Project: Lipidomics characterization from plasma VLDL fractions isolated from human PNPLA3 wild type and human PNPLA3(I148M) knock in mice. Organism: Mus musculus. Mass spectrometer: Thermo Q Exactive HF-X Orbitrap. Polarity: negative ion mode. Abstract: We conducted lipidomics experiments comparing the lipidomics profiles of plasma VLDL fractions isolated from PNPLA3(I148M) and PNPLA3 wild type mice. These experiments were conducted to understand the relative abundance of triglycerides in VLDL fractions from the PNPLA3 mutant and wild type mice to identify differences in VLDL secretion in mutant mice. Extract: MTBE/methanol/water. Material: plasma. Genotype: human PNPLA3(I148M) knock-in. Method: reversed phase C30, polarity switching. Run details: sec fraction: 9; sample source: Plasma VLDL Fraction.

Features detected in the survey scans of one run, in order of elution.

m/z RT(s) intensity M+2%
212.9878 1079 6.3e4 -
236.1057 1080 7.2e4 -
556.5015 1080 5.1e4 -
920.9523 1080 5.1e4 -
793.6297 1081 6.8e4 -
384.0841 1081 4.8e4 -
311.1692 1083 1.0e5 -
249.2140 1083 9.3e4 -
624.8597 1083 8.9e4 -
294.1794 1083 8.6e4 -
550.9451 1083 6.7e4 -
262.1237 1083 5.2e4 -
582.9094 1084 9.9e4 -
540.8579 1084 9.5e4 -
513.4516 1084 7.9e4 -
292.0904 1084 7.8e4 -
367.9070 1084 6.4e4 -
500.4394 1084 7.9e4 -
565.5569 1085 9.5e4 -
345.9830 1085 5.9e4 -
238.9319 1086 7.3e4 -
331.1130 1086 6.7e4 -
253.0893 1086 5.3e4 -
325.0340 1087 6.2e4 -
228.9638 1087 5.4e4 -
224.9860 1088 1.5e5 -
301.1154 1088 9.6e4 -
304.9145 1088 8.1e4 -
208.0726 1088 7.7e4 -
741.6529 1088 7.1e4 -
743.5948 1088 5.7e4 -
250.1605 1089 7.9e4 -
247.7944 1089 7.7e4 -
579.5736 1089 6.1e4 -
273.1206 1090 7.9e4 -
656.8866 1091 7.7e4 -
524.5131 1091 6.8e4 -
1029.8735 1091 6.8e4 -
238.0078 1092 6.4e4 -
427.9716 1092 9.1e4 -
